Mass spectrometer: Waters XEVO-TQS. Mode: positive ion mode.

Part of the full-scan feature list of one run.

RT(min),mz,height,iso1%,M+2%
0.76,260.944,5.6e7,-,-
0.76,349.031,5.2e7,-,-
0.76,349.095,5.2e7,-,-
0.76,348.903,5.0e7,-,-
0.78,392.945,4.9e7,-,-
0.78,392.753,4.3e7,-,-
0.79,180.983,4.2e7,-,-
0.81,179.062,5.8e7,-,-
0.81,179.126,5.8e7,-,-
0.81,178.998,5.7e7,-,-
0.81,178.934,5.3e7,-,-
0.81,179.190,5.1e7,-,-
0.81,178.870,4.9e7,-,-
0.81,178.742,4.7e7,-,-
0.81,179.254,4.0e7,-,-
0.81,180.919,4.0e7,-,-
0.81,178.614,3.7e7,-,-
0.81,181.175,3.6e7,-,-
0.83,267.986,7.6e7,-,-
0.83,268.114,7.2e7,-,-
0.83,269.970,6.8e7,-,-
0.83,269.906,6.6e7,-,-
0.83,269.778,6.5e7,-,-
0.83,269.842,6.4e7,-,-
0.83,269.714,6.3e7,-,-
0.83,267.602,6.2e7,-,-
0.83,267.538,6.0e7,-,-
0.83,269.650,5.7e7,-,-
0.83,269.522,5.6e7,-,-
0.83,269.586,5.4e7,-,-
0.83,178.806,4.6e7,-,-
0.83,268.242,4.6e7,-,-
0.83,269.458,4.5e7,-,-
0.83,178.678,4.1e7,-,-
0.83,180.855,3.8e7,-,-
0.85,267.794,7.4e7,-,-
0.85,267.858,7.2e7,-,-
0.85,267.730,6.7e7,-,-
0.85,267.666,6.7e7,-,-
0.85,270.098,6.3e7,-,-
0.85,268.178,6.0e7,-,-
0.85,270.162,5.4e7,-,-
0.85,267.474,4.9e7,-,-
0.85,181.047,4.0e7,-,-
0.85,181.111,3.8e7,-,-
0.86,267.922,7.4e7,-,-
0.86,268.050,6.9e7,-,-
0.86,270.034,6.4e7,-,-
0.86,270.226,4.8e7,-,-
0.88,358.890,4.8e7,-,-
0.88,358.633,4.7e7,-,-
0.88,358.761,4.6e7,-,-
0.88,358.697,4.5e7,-,-
0.88,358.825,4.3e7,-,-
0.88,358.953,4.3e7,-,-
0.88,359.018,4.1e7,-,-
0.88,358.569,4.1e7,-,-
0.88,358.441,3.8e7,-,-
0.88,358.505,3.7e7,-,-
0.88,356.713,3.7e7,-,-
0.88,356.841,3.6e7,-,-
1.06,514.377,1.3e8,-,-
1.06,514.313,1.3e8,-,-
1.08,514.250,1.3e8,-,-
1.08,514.185,1.3e8,-,-
1.08,513.993,1.3e8,-,-
1.08,513.929,1.3e8,-,-
1.08,514.121,1.3e8,-,-
1.08,514.057,1.3e8,-,-
1.08,514.634,1.3e8,-,-
1.08,514.569,1.3e8,-,-
1.08,514.506,1.3e8,-,-
1.08,514.442,1.3e8,-,-
1.08,514.698,1.3e8,-,-
1.08,458.239,1.3e8,-,-
1.08,458.175,1.3e8,-,-
1.08,458.111,1.3e8,-,-
1.08,458.047,1.3e8,-,-
1.08,458.303,1.3e8,-,-
1.08,458.495,1.3e8,-,-
1.08,458.431,1.3e8,-,-
1.08,458.367,1.3e8,-,-
1.09,513.865,1.3e8,-,-
1.09,515.658,1.3e8,-,-
1.09,515.594,1.3e8,-,-
1.09,515.466,1.3e8,-,-
1.09,515.402,1.3e8,-,-
1.09,515.338,1.3e8,-,-
1.09,515.274,1.3e8,-,-
1.09,515.210,1.3e8,-,-
1.09,515.530,1.3e8,-,-
1.09,515.146,1.3e8,-,-
1.09,515.082,1.3e8,-,-
1.09,515.018,1.3e8,-,-
1.09,514.954,1.3e8,-,-
1.09,514.890,1.3e8,-,-
1.09,514.826,1.3e8,-,-
1.09,514.762,1.3e8,-,-
1.09,458.559,1.3e8,-,-
1.09,457.983,1.3e8,-,-
